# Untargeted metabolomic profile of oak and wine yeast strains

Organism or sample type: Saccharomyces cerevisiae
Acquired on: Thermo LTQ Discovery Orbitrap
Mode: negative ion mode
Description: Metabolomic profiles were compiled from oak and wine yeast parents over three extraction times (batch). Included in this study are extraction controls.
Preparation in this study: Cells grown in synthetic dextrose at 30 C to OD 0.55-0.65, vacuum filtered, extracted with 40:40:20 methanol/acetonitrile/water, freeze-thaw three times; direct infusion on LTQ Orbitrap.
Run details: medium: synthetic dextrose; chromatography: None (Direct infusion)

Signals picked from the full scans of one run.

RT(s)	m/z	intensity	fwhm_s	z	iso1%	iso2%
12	488.857	3.1e4	4	-	-	-
12	72.864	2.7e4	7	-	-	-
12	175.062	2.4e4	7	-	-	-
12	314.979	2.7e5	13	-	-	-
12	164.085	1.2e5	11	-	-	-
12	419.521	3.6e4	7	-	-	-
13	277.023	7.1e5	6	1	7	6
13	254.958	1.2e5	10	-	-	-
13	164.048	9.7e4	7	-	-	-
13	72.914	6.2e4	3	-	-	-
13	679.575	5.5e4	5	-	-	-
13	452.899	5.5e4	4	-	-	-
13	434.928	4.9e4	10	-	-	-
13	278.037	4.1e4	7	-	-	-
13	116.072	4.0e4	9	-	-	-
13	336.327	3.2e4	3	-	-	-
13	96.970	5.3e5	7	-	-	-
13	232.893	3.6e5	8	-	-	-
13	656.047	3.0e5	6	-	-	-
13	134.916	2.1e5	14	-	-	-
13	206.937	1.3e5	11	-	-	-
13	406.763	5.8e4	7	-	-	-
13	308.795	5.7e4	9	-	-	-
14	326.585	2.1e5	3	-	-	-
14	270.839	1.5e5	8	-	-	-
14	164.060	9.9e4	6	-	-	-
14	306.076	6.2e4	12	-	-	-
14	272.056	3.7e4	5	-	-	-
14	127.051	2.9e4	9	-	-	-
14	146.046	4.0e5	12	-	-	-
14	655.893	2.6e5	5	-	-	-
14	174.088	9.6e4	10	-	-	-
14	232.902	7.1e4	11	-	-	-
14	293.179	4.8e4	7	-	-	-
14	319.925	3.6e4	6	-	-	-
15	179.056	6.5e5	17	-	-	-
15	277.033	5.3e5	6	-	-	-
15	656.531	3.4e5	7	-	-	-
15	359.119	3.0e5	9	-	-	-
15	656.105	2.0e5	6	-	-	-
15	325.125	1.3e5	5	-	-	-
15	168.991	1.1e5	9	-	-	-
15	164.123	8.5e4	4	-	-	-
15	164.139	8.2e4	12	-	-	-
15	164.131	7.7e4	12	-	-	-
15	244.893	6.4e4	10	-	-	-
15	397.075	5.8e4	10	-	-	-
15	259.022	4.9e4	13	-	-	-
15	254.968	4.9e4	9	-	-	-
15	532.997	4.7e4	7	-	-	-
15	115.040	3.5e4	9	-	-	-
15	656.583	5.3e5	6	-	-	-
15	164.160	1.3e5	2	-	-	-
15	156.991	1.2e5	10	-	-	-
15	164.148	9.4e4	8	-	-	-
15	132.030	7.5e4	6	-	-	-
15	164.128	7.0e4	9	-	-	-
15	72.958	7.0e4	3	-	-	-
15	72.971	6.6e4	2	-	-	-
15	164.184	5.8e4	4	-	-	-
15	72.957	5.4e4	10	-	-	-
15	485.939	4.6e4	3	-	-	-
15	206.947	3.0e4	6	-	-	-
16	656.558	3.2e5	5	-	-	-
16	194.947	9.7e4	9	-	-	-
16	270.849	5.9e4	8	-	-	-
16	395.247	3.9e4	6	-	-	-
16	164.208	3.7e4	4	-	-	-
16	72.969	2.9e4	5	-	-	-
16	59.014	1.4e5	6	-	-	-
16	164.084	9.1e4	5	-	-	-
16	217.012	8.8e4	11	-	-	-
16	657.064	6.0e4	4	-	-	-
16	360.123	4.7e4	8	-	-	-
16	657.102	3.6e4	3	-	-	-
17	656.419	5.5e5	5	-	-	-
17	145.062	3.9e5	15	-	-	-
17	656.639	2.3e5	6	-	-	-
17	352.935	1.0e5	9	-	-	-
17	164.105	1.0e5	5	-	-	-
17	656.945	6.0e4	4	-	-	-
17	656.212	1.8e5	3	-	-	-
17	656.033	1.5e5	3	-	-	-
17	131.083	9.5e4	19	-	-	-
17	164.107	8.9e4	16	-	-	-
17	164.065	7.8e4	5	-	-	-
17	785.799	5.4e4	25	-	-	-
17	326.535	4.0e4	3	-	-	-
18	656.241	4.3e5	4	-	-	-
18	656.118	2.6e5	3	-	-	-
18	655.985	2.6e5	3	-	-	-
18	656.081	2.1e5	5	-	-	-
18	655.843	1.6e5	2	-	-	-
18	656.054	1.5e5	6	-	-	-
18	655.619	4.5e4	5	-	-	-
18	72.886	3.1e4	4	-	-	-
18	72.890	2.7e4	3	-	-	-
18	656.386	6.3e5	1	-	-	-
18	366.109	1.1e5	7	-	-	-
18	164.096	9.6e4	4	-	-	-
18	184.002	6.8e4	12	-	-	-
18	164.058	4.6e4	3	-	-	-
18	655.706	4.5e4	3	-	-	-
18	485.932	4.3e4	6	-	-	-
18	81.646	2.2e4	4	-	-	-
19	367.105	4.2e5	8	-	-	-
19	657.049	9.4e4	5	-	-	-
19	164.162	6.6e4	6	-	-	-
19	72.961	5.6e4	6	-	-	-
19	307.084	5.5e4	3	-	-	-
19	656.842	1.9e5	7	-	-	-
19	164.134	1.0e5	3	-	-	-
19	72.953	7.7e4	13	-	-	-
19	72.936	6.4e4	3	-	-	-
19	72.950	5.3e4	6	-	-	-
19	72.955	4.7e4	11	-	-	-
19	247.063	3.9e4	7	-	-	-
19	183.018	3.1e4	8	-	-	-
20	157.064	1.8e5	14	-	-	-
20	115.017	1.7e5	12	-	-	-
20	159.007	1.6e5	12	-	-	-
20	656.684	1.6e5	4	-	-	-
20	57.035	1.1e5	5	-	-	-
20	158.970	9.8e4	9	-	-	-
20	160.949	7.9e4	10	-	-	-
20	238.859	7.4e4	11	-	-	-
20	72.921	7.0e4	3	-	-	-
20	72.942	6.4e4	5	-	-	-
20	232.929	5.0e4	7	-	-	-
20	170.970	4.2e4	3	-	-	-
20	134.926	3.8e4	9	-	-	-
20	261.002	3.6e4	6	-	-	-
20	656.729	2.3e5	4	-	-	-
20	656.777	2.0e5	8	-	-	-
20	164.157	1.1e5	4	-	-	-
20	164.181	8.6e4	4	-	-	-
20	72.961	5.4e4	4	-	-	-
20	72.968	5.2e4	5	-	-	-
20	173.105	5.1e4	10	-	-	-
20	72.976	4.3e4	9	-	-	-
21	326.604	1.6e5	4	-	-	-
21	657.173	1.1e5	4	-	-	-
21	164.235	8.3e4	4	-	-	-
21	164.187	7.5e4	5	-	-	-
21	190.882	6.5e4	7	-	-	-
21	72.974	5.3e4	4	-	-	-
21	72.993	5.2e4	4	-	-	-
21	164.171	5.0e4	4	-	-	-
21	164.165	9.0e4	4	-	-	-
21	164.191	6.5e4	8	-	-	-
21	72.937	6.2e4	9	-	-	-
21	91.040	4.9e4	10	-	-	-
21	72.987	4.1e4	3	-	-	-
21	104.044	3.2e4	4	-	-	-
21	196.403	2.9e4	2	-	-	-
22	656.372	4.0e5	3	2	74	-
22	198.905	1.4e5	10	-	-	-
22	272.828	7.7e4	6	-	-	-
22	656.942	4.3e5	5	-	-	-
22	656.717	2.0e5	3	-	-	-
22	657.120	1.7e5	2	-	-	-
22	657.014	1.2e5	3	-	-	-
22	336.817	8.0e4	7	-	-	-
22	164.227	7.7e4	5	-	-	-
22	164.212	6.7e4	5	-	-	-
22	164.198	5.6e4	9	-	-	-
22	164.216	4.8e4	4	-	-	-
23	164.151	1.4e5	1	-	-	-
23	72.952	6.9e4	10	-	-	-
23	72.959	6.8e4	9	-	-	-
23	272.837	5.5e4	11	-	-	-
23	164.168	5.4e4	6	-	-	-
23	656.251	4.2e5	3	-	-	-
23	164.134	1.0e5	2	-	-	-
23	164.119	9.8e4	12	-	-	-
23	164.100	9.0e4	2	-	-	-
23	139.017	3.8e4	11	-	-	-
23	292.827	3.0e4	7	-	-	-
23	81.644	2.7e4	2	-	-	-
24	164.089	9.4e4	5	-	-	-
24	94.981	3.9e4	13	-	-	-
24	195.694	3.4e4	6	-	-	-
24	236.861	2.9e5	10	-	-	-
24	655.693	1.5e5	6	-	-	-
24	655.771	9.4e4	5	-	-	-
24	164.024	9.4e4	4	-	-	-
24	154.916	6.6e4	10	-	-	-
24	72.897	6.2e4	4	-	-	-
24	320.843	3.1e4	6	-	-	-
25	655.923	2.9e5	6	-	-	-
25	220.887	1.2e5	13	-	-	-
25	164.003	9.3e4	4	-	-	-
25	164.036	8.8e4	7	-	-	-
25	196.962	7.1e4	9	-	-	-
25	116.960	6.9e4	11	-	-	-
25	163.992	6.7e4	3	-	-	-
25	72.884	5.0e4	6	-	-	-
25	163.973	4.3e4	3	-	-	-
25	655.331	3.8e4	6	-	-	-
25	307.084	3.7e4	4	-	-	-
25	163.951	3.4e4	4	-	-	-
25	216.124	2.9e4	5	-	-	-
25	211.060	2.7e4	6	-	-	-
25	655.731	2.8e5	4	-	-	-
25	655.834	1.3e5	7	-	-	-
25	655.663	1.2e5	5	3	186	-
25	655.804	1.0e5	4	-	-	-
25	164.000	6.5e4	5	-	-	-
25	72.902	5.2e4	10	-	-	-
25	72.871	3.4e4	5	-	-	-
26	656.220	4.4e5	5	-	-	-
26	656.584	9.6e4	2	-	-	-
26	164.048	8.7e4	5	-	-	-
26	164.066	8.0e4	4	-	-	-
26	164.015	5.6e4	3	-	-	-
26	656.278	4.2e5	5	-	-	-
26	656.157	3.0e5	4	-	-	-
26	326.562	2.1e5	9	-	-	-
26	164.028	9.4e4	10	-	-	-
26	72.900	6.6e4	4	-	-	-
26	72.890	4.2e4	4	-	-	-
26	182.931	3.6e4	11	-	-	-
27	656.045	5.1e5	5	-	-	-
27	656.005	2.2e5	2	3	90	-
27	164.011	1.4e5	4	-	-	-
27	164.044	9.5e4	7	-	-	-
27	72.893	7.3e4	4	-	-	-
27	164.061	6.9e4	2	-	-	-
27	164.007	6.4e4	7	-	-	-
27	72.888	6.3e4	4	-	-	-
27	164.032	5.8e4	9	-	-	-
27	326.531	5.5e4	6	-	-	-
27	164.057	1.1e5	5	-	-	-
27	164.020	8.7e4	8	-	-	-
27	72.921	7.6e4	5	-	-	-
27	72.931	6.9e4	8	-	-	-
27	72.917	5.8e4	6	-	-	-
27	195.688	5.5e4	6	-	-	-
27	656.395	2.9e5	6	-	-	-
27	164.078	1.0e5	7	-	-	-
27	679.520	6.6e4	3	-	-	-
27	164.096	5.7e4	5	-	-	-
28	164.131	1.1e5	5	-	-	-
28	164.144	6.9e4	6	-	-	-
28	72.913	5.0e4	6	-	-	-
28	656.561	3.3e5	3	-	-	-
28	72.947	5.2e4	2	-	-	-
28	115.077	4.8e4	5	-	-	-
28	656.892	4.6e4	3	-	-	-
28	321.182	3.2e4	3	-	-	-
29	656.691	3.1e5	4	-	-	-
29	657.002	2.0e5	2	-	-	-
29	164.135	8.6e4	6	-	-	-
29	72.952	6.5e4	5	-	-	-
29	699.741	4.8e4	11	-	-	-
29	164.203	3.7e4	4	-	-	-
29	72.964	3.2e4	2	-	-	-
29	72.992	2.8e4	3	-	-	-
29	656.861	2.8e5	3	-	-	-
29	164.173	6.9e4	4	-	-	-
29	72.966	5.4e4	5	-	-	-
29	164.216	5.0e4	3	-	-	-
30	656.541	4.1e5	6	-	-	-
30	656.594	4.1e5	3	-	-	-
30	656.483	2.8e5	3	-	-	-
30	164.167	7.9e4	5	-	-	-
31	656.329	3.3e5	3	-	-	-
31	326.590	1.4e5	3	-	-	-
31	164.048	8.7e4	5	-	-	-
31	72.899	6.2e4	12	-	-	-
31	679.558	5.9e4	3	-	-	-
31	164.152	1.2e5	5	-	-	-
31	72.961	1.0e5	3	-	-	-
31	164.180	8.6e4	4	-	-	-
31	72.959	6.6e4	5	-	-	-
31	72.968	4.5e4	4	-	-	-
32	656.680	4.9e5	5	-	-	-
32	656.841	2.5e5	1	-	-	-
32	164.163	1.1e5	4	-	-	-
32	164.148	7.2e4	4	-	-	-
32	164.211	5.3e4	4	-	-	-
32	785.808	4.5e4	3	-	-	-
32	72.978	4.4e4	3	-	-	-
32	419.522	3.7e4	4	-	-	-
32	656.771	2.8e5	2	-	-	-
32	196.499	2.1e4	3	-	-	-
33	655.855	4.1e5	4	-	-	-
33	164.021	4.9e4	8	-	-	-
33	171.139	3.4e4	10	-	-	-
33	79.957	2.2e4	3	-	-	-
33	655.830	4.8e5	2	-	-	-
33	656.004	4.3e5	3	-	-	-
33	326.577	2.0e5	5	-	-	-
33	163.984	8.5e4	2	-	-	-
33	164.012	8.0e4	6	-	-	-
33	163.946	7.4e4	3	-	-	-
33	72.878	6.1e4	2	-	-	-
33	163.939	5.3e4	2	-	-	-
33	72.884	5.3e4	2	-	-	-
33	72.880	5.0e4	6	-	-	-
33	83.014	4.6e4	11	-	-	-
33	357.013	3.1e4	8	-	-	-
34	656.064	4.4e5	2	-	-	-
34	655.699	2.4e5	3	3	108	-
34	655.661	1.8e5	3	-	-	-
34	163.989	8.1e4	2	-	-	-
34	164.017	8.1e4	2	-	-	-
34	164.027	7.4e4	5	-	-	-
34	72.888	6.3e4	6	-	-	-
34	164.000	5.5e4	3	-	-	-
34	655.419	5.3e4	3	-	-	-
34	72.871	5.2e4	3	-	-	-
34	163.977	4.6e4	5	-	-	-
34	94.981	4.5e4	11	-	-	-
35	164.039	1.2e5	2	-	-	-
35	195.690	5.0e4	4	-	-	-
35	72.902	4.2e4	5	-	-	-
35	81.644	3.3e4	7	-	-	-
36	656.576	3.6e5	3	-	-	-
36	164.113	1.2e5	3	-	-	-
36	164.179	8.7e4	6	-	-	-
36	656.870	6.5e4	6	-	-	-
36	164.095	8.0e4	9	-	-	-
36	164.030	7.5e4	3	-	-	-
36	164.125	7.4e4	9	-	-	-
36	72.907	6.2e4	5	-	-	-
36	72.889	4.4e4	7	-	-	-
36	72.882	4.0e4	4	-	-	-
37	656.611	3.5e5	5	-	-	-
37	656.761	2.0e5	2	-	-	-
37	656.806	7.8e4	3	-	-	-
37	485.930	4.7e4	10	-	-	-
37	72.968	4.6e4	6	-	-	-
37	164.191	3.6e4	3	-	-	-
37	203.093	3.3e4	4	-	-	-
37	656.039	2.5e5	3	-	-	-
37	326.568	2.1e5	4	-	-	-
37	72.922	6.5e4	4	-	-	-
37	164.024	6.4e4	4	-	-	-
37	72.897	5.9e4	8	-	-	-
38	656.399	3.9e5	6	-	-	-
38	656.162	2.1e5	3	-	-	-
38	655.888	9.3e4	5	-	-	-
38	72.929	5.8e4	5	-	-	-
38	216.124	4.3e4	8	-	-	-
38	119.108	4.3e4	4	-	-	-
38	72.944	6.0e4	5	-	-	-
38	195.680	4.8e4	6	-	-	-
38	337.205	4.6e4	9	-	-	-
38	164.004	4.3e4	2	-	-	-
38	139.017	3.6e4	11	-	-	-
38	137.028	3.3e4	20	-	-	-
39	164.116	8.4e4	5	-	-	-
39	164.147	7.9e4	5	-	-	-
39	72.956	5.2e4	7	-	-	-
39	656.656	4.7e5	2	-	-	-
39	656.570	3.1e5	4	-	-	-
39	326.581	2.0e5	3	-	-	-
39	657.193	4.9e4	6	-	-	-
39	104.044	4.6e4	6	-	-	-
40	656.716	3.1e5	3	-	-	-
40	656.786	2.5e5	2	-	-	-
40	656.830	2.5e5	2	-	-	-
40	656.859	2.0e5	4	-	-	-
40	656.919	2.0e5	4	-	-	-
40	656.999	8.7e4	4	-	-	-
40	164.205	6.9e4	6	-	-	-
40	656.629	3.0e5	4	-	-	-
41	656.535	3.3e5	6	-	-	-
41	655.844	5.2e4	4	-	-	-
41	656.138	1.7e5	4	-	-	-
42	656.232	5.2e5	3	-	-	-
42	656.334	3.7e5	7	-	-	-
42	656.089	3.0e5	3	-	-	-
42	72.901	5.2e4	2	-	-	-
42	72.890	4.0e4	9	-	-	-
43	137.028	3.6e4	2	-	-	-
